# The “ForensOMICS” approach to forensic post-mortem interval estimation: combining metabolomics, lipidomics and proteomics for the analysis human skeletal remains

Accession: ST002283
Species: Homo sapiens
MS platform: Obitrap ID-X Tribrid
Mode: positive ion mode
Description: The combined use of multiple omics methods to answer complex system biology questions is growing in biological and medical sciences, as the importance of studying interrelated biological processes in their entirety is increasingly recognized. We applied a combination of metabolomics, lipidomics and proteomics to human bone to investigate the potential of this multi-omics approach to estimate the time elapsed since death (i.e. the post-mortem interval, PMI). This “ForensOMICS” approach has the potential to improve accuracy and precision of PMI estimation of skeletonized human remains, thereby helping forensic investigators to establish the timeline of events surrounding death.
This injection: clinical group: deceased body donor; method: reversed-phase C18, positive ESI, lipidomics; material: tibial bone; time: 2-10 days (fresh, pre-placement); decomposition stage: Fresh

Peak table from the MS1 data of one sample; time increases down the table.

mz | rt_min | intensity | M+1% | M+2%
466.412 | 0.15 | 1.2e6 | - | -
844.087 | 0.18 | 5.4e5 | - | -
902.129 | 0.48 | 5.5e5 | - | -
645.500 | 0.57 | 5.7e5 | - | -
572.434 | 0.94 | 5.5e5 | - | -
792.064 | 1.24 | 1.9e6 | - | -
814.077 | 1.24 | 1.6e6 | 55 | -
510.438 | 1.24 | 1.4e6 | - | -
422.386 | 1.24 | 1.3e6 | - | -
540.449 | 1.24 | 1.2e6 | - | -
835.588 | 1.24 | 1.1e6 | - | -
638.474 | 1.24 | 1.1e6 | - | -
857.601 | 1.24 | 1.1e6 | 82 | -
834.617 | 1.24 | 9.5e5 | 34 | -
554.464 | 1.24 | 8.9e5 | 26 | -
821.572 | 1.24 | 6.9e5 | - | -
1080.800 | 1.24 | 6.1e5 | - | -
879.614 | 1.24 | 6.1e5 | 109 | -
1036.774 | 1.24 | 5.8e5 | 71 | 26
904.695 | 1.24 | 5.6e5 | 53 | -
948.722 | 1.24 | 5.6e5 | 52 | 16
598.491 | 1.24 | 5.4e5 | 35 | -
778.550 | 1.24 | 5.3e5 | - | -
660.988 | 1.24 | 5.2e5 | - | -
964.716 | 1.24 | 5.2e5 | 38 | -
683.001 | 1.24 | 5.1e5 | - | -
505.893 | 1.24 | 5.1e5 | - | -
992.748 | 1.24 | 5.1e5 | 58 | 24
581.704 | 1.51 | 6.8e5 | - | -
596.714 | 1.51 | 5.9e5 | - | -
537.678 | 1.52 | 8.5e5 | - | -
552.354 | 1.52 | 6.8e5 | - | -
523.337 | 1.52 | 5.2e5 | - | -
493.652 | 1.53 | 7.8e5 | 59 | -
567.029 | 1.53 | 5.4e5 | - | -
508.327 | 1.53 | 5.4e5 | 98 | -
596.380 | 1.54 | 5.6e5 | - | -
746.565 | 1.56 | 2.4e6 | - | -
556.443 | 1.56 | 2.3e6 | - | -
665.421 | 1.56 | 2.0e6 | 63 | -
